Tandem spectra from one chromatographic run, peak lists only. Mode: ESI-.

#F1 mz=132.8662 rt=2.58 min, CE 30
51.3535 <2>; 53.8178 <2>; 62.9186 <2>; 74.1473 <2>; 81.4881 <2>; 83.1503 <2>; 112.7209 <2>; 132.8661 <100>

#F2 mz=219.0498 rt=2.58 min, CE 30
66.8292 <76>; 72.5072 <71>; 99.8527 <79>; 134.3248 <80>; 151.5472 <81>; 173.0449 <78>; 208.6685 <82>; 219.0468 <100>

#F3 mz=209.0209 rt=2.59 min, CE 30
66.0852 <68>; 68.9361 <66>; 74.8977 <69>; 165.0665 <100>

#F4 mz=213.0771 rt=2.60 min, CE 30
63.9608 <4>; 64.9687 <12>; 125.0583 <2>; 140.9994 <1>; 142.0027 <1>; 147.0990 <2>; 149.1151 <11>; 157.0134 <1>; 177.9018 <2>; 197.9905 <2>; 206.9698 <1>; 213.0770 <100>

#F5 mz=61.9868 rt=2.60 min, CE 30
61.9867 <100>

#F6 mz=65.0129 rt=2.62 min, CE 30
51.2109 <1>; 56.5598 <1>; 65.0129 <100>

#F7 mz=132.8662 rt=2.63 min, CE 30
51.2946 <2>; 52.6724 <2>; 72.5883 <2>; 80.5534 <2>; 102.1032 <2>; 116.0379 <2>; 132.8662 <100>

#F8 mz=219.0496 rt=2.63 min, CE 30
93.0331 <9>; 96.9583 <7>; 137.0233 <12>; 145.1758 <8>; 173.0444 <14>; 199.0407 <31>; 201.0359 <12>; 219.0471 <100>

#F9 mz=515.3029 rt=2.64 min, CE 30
91.1270 <1>; 96.9407 <1>; 96.9587 <2>; 382.7993 <1>; 515.3035 <100>

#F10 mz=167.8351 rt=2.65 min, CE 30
132.8661 <100>; 167.8353 <19>

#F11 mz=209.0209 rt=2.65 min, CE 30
107.9520 <16>; 111.9801 <15>; 123.0431 <23>; 137.0596 <100>; 165.0543 <30>; 167.0695 <21>; 201.7608 <28>

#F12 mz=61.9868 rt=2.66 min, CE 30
61.9868 <100>

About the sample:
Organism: Homo sapiens
Mass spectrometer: Thermo Q Exactive Plus Orbitrap
Preparation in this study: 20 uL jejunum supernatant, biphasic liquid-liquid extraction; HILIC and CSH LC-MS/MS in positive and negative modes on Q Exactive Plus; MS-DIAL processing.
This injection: method: HILIC, negative mode; time: time point 15; material: jejunum lumen supernatant; factor: Time point 15
Dataset: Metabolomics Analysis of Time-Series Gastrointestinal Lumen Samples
